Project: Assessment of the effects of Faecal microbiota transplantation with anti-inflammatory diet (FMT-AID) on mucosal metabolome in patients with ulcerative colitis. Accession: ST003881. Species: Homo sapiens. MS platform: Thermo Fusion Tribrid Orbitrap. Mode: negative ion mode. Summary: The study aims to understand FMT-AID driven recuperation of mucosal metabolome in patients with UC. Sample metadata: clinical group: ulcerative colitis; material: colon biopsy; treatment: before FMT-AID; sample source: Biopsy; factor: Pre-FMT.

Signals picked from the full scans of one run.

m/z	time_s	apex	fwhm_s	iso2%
300.902	736	4.1e4	64	-
201.906	736	3.5e4	68	-
329.849	736	3.4e4	47	-
164.897	736	2.2e4	50	-
145.941	736	2.1e4	73	-
264.934	736	1.9e4	52	-
150.983	736	1.9e4	45	-
115.924	736	1.7e4	22	-
222.947	736	1.7e4	62	-
164.927	737	2.9e5	83	-
178.977	737	8.0e4	61	-
279.866	737	5.5e4	50	-
121.944	737	4.9e4	61	-
253.919	737	2.8e4	50	-
294.954	737	2.7e4	74	-
228.960	737	2.3e4	40	-
331.846	737	2.2e4	41	-
216.937	737	1.8e4	83	-
225.061	739	1.0e5	47	-
235.858	739	6.7e4	52	-
232.915	739	6.1e4	71	-
243.890	739	3.6e4	47	-
256.955	739	3.0e4	55	-
240.929	739	2.1e4	57	-
215.033	739	2.0e4	41	-
339.878	739	1.7e4	41	-
302.899	739	1.7e4	69	-
119.947	741	1.5e5	69	-
184.916	741	4.3e4	88	-
306.919	741	4.2e4	64	-
136.964	742	4.9e4	53	-
226.996	742	3.2e4	54	-
118.932	742	2.8e4	15	-
199.001	742	2.5e4	61	-
233.861	744	1.0e5	52	-
238.932	744	5.6e4	74	-
207.967	744	3.6e4	45	-
520.828	744	2.1e4	45	-
170.944	744	1.9e4	71	-
257.007	746	3.3e4	52	-
171.831	746	2.4e4	22	-
151.040	748	3.4e4	21	-
138.980	751	4.3e4	59	-
438.567	751	2.3e4	48	-
131.951	751	2.3e4	48	-
238.937	751	1.8e4	52	-
136.863	753	2.4e5	43	-
116.930	753	6.0e4	36	-
124.007	753	5.3e4	14	-
138.860	753	3.7e4	40	-
240.911	753	2.4e4	52	-
346.056	753	2.4e4	54	-
333.043	753	2.1e4	45	-
155.874	753	2.1e4	38	-
205.883	753	1.9e4	62	-
172.868	755	9.5e4	28	-
128.959	755	7.0e4	64	-
193.952	755	4.4e4	54	-
138.907	755	2.7e4	24	-
207.918	755	2.6e4	47	-
173.894	755	2.2e4	28	-
267.073	755	2.1e4	43	-
151.026	755	2.1e4	41	-
150.946	755	1.6e4	62	-
206.972	756	3.1e4	71	-
271.929	756	1.9e4	52	-
135.030	758	6.0e4	66	-
148.949	758	4.4e4	81	-
281.864	758	3.8e4	61	-
118.932	758	2.4e4	16	-
304.526	758	2.1e4	57	-
164.836	760	2.4e5	26	-
170.871	760	1.5e5	26	-
104.954	760	1.1e5	85	-
187.861	760	1.1e5	28	-
126.881	760	9.8e4	26	-
136.909	760	7.2e4	35	-
189.858	760	7.0e4	26	-
128.878	760	5.8e4	28	-
158.846	760	4.6e4	26	-
197.890	760	3.0e4	26	-
141.868	760	3.0e4	58	-
320.886	760	2.6e4	62	-
166.833	760	2.0e4	33	-
229.012	760	2.0e4	61	-
161.875	760	1.9e4	47	-
143.865	760	1.7e4	45	-
211.918	762	2.2e5	50	-
201.889	762	2.2e5	50	-
203.886	762	1.3e5	55	-
177.957	762	8.4e4	55	-
213.915	762	7.0e4	50	-
171.831	762	6.0e4	47	-
154.898	762	4.3e4	76	-
490.817	762	4.2e4	52	-
167.928	762	2.4e4	52	-
289.934	762	2.2e4	52	-
176.884	762	1.8e4	74	-
384.862	762	1.7e4	62	-
267.848	763	2.1e5	56	-
167.836	763	1.6e5	52	-
271.835	763	1.4e5	64	-
92.928	763	1.1e5	68	-
219.951	763	4.7e4	55	-
223.839	763	4.5e4	57	-
157.899	763	2.8e4	45	-
195.854	763	2.6e4	61	-
324.037	763	2.6e4	62	-
465.583	763	2.0e4	52	-
169.834	765	1.7e5	40	-
191.860	765	9.0e4	54	-
94.925	765	6.5e4	66	-
174.887	765	5.5e4	76	-
269.844	765	3.6e4	45	-
446.072	765	2.4e4	50	-
173.829	765	2.0e4	40	-
269.838	767	1.4e5	62	-
193.857	767	9.1e4	50	-
315.833	767	7.6e4	63	-
203.844	767	6.1e4	47	-
273.832	767	4.5e4	64	-
260.816	767	2.0e4	61	-
136.863	768	1.2e5	7	-
256.822	768	6.1e4	49	-
628.070	768	5.4e4	47	-
213.873	768	2.6e4	52	-
75.008	768	2.4e4	54	-
143.935	768	2.0e4	35	-
327.859	768	1.9e4	52	-
652.082	768	1.8e4	54	-
221.842	770	2.8e5	61	-
122.894	770	1.2e5	52	-
127.870	770	1.2e5	51	-
135.902	770	1.1e5	56	-
189.870	770	6.0e4	52	-
159.860	770	5.9e4	52	-
124.891	770	3.6e4	49	-
125.873	772	1.8e5	54	-
161.850	772	9.6e4	45	-
179.842	772	7.3e4	47	-
317.830	772	5.6e4	61	-
253.827	772	5.5e4	49	-
261.813	772	4.3e4	49	-
211.831	772	3.4e4	47	-
137.899	772	3.1e4	54	-
156.895	772	2.8e4	67	-
220.845	772	2.6e4	54	-
164.897	772	1.9e4	14	-
153.868	774	2.0e5	43	-
155.865	774	1.2e5	45	-
157.863	774	1.2e5	52	-
163.847	774	9.1e4	45	-
165.844	774	2.5e4	47	-
206.840	774	2.4e4	47	-
118.932	774	2.2e4	30	-
187.873	775	8.9e4	54	-
223.849	775	4.7e4	42	-
325.537	775	4.7e4	56	-
217.850	775	2.6e4	55	-
219.862	777	4.4e4	63	-
181.839	777	2.3e4	51	-
129.867	777	1.9e4	51	-
258.819	779	6.3e4	47	-
198.808	779	2.4e4	37	-
667.093	782	6.9e4	58	-
689.074	782	1.8e4	49	-
177.844	784	8.1e4	51	-
221.851	784	5.2e4	44	-
208.837	784	1.9e4	47	-
196.811	784	1.8e4	38	-
193.815	786	4.4e4	40	-
171.832	794	2.3e4	11	-
136.863	803	6.9e4	28	-
222.950	824	1.8e4	28	-
